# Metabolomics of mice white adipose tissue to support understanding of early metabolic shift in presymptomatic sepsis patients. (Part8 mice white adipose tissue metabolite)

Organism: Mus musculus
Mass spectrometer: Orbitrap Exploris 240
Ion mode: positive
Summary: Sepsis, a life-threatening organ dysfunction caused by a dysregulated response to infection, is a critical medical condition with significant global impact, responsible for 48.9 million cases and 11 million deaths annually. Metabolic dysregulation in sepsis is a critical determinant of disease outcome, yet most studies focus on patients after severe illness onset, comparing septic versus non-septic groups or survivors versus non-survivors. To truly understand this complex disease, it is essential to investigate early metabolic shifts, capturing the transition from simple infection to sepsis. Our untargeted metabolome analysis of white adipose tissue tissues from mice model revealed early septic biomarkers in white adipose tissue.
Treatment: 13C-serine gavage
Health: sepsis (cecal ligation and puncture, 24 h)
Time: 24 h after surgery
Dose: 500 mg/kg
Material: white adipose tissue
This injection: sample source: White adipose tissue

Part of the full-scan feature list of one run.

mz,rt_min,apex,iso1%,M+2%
89.071,7.38,1.4e6,-,-
322.210,7.39,4.0e6,14,-
300.228,7.39,3.3e6,-,-
254.173,7.39,2.6e6,-,-
255.207,7.39,2.2e6,-,-
207.159,7.39,1.1e6,-,-
200.165,7.40,5.7e6,13,-
183.138,7.40,1.2e6,-,-
222.146,7.40,1.1e6,-,-
225.043,7.40,1.1e6,-,-
95.085,7.40,9.9e5,-,-
289.212,7.41,1.0e6,-,-
780.012,7.42,2.1e6,-,-
709.011,7.42,1.0e6,-,-
765.205,7.42,1.0e6,-,-
779.911,7.44,2.6e6,-,-
779.811,7.44,2.3e6,-,-
350.181,7.44,2.1e6,-,-
733.891,7.44,2.1e6,47,-
866.568,7.44,1.8e6,-,-
709.193,7.44,1.6e6,-,-
780.112,7.44,1.6e6,-,-
709.102,7.44,1.6e6,-,-
866.344,7.44,1.5e6,-,-
866.456,7.44,1.5e6,-,-
733.640,7.44,1.4e6,109,-
355.136,7.44,1.4e6,-,-
779.711,7.44,1.2e6,95,-
866.679,7.44,1.1e6,-,-
778.073,7.45,1.5e6,-,-
875.330,7.45,1.0e6,-,-
728.606,7.46,5.6e6,-,-
728.405,7.46,5.2e6,-,-
728.807,7.46,3.4e6,-,-
728.205,7.46,2.3e6,-,-
729.007,7.46,2.1e6,-,-
607.339,7.46,1.9e6,-,-
910.506,7.46,1.9e6,-,-
910.255,7.46,1.6e6,86,-
607.506,7.46,1.5e6,-,-
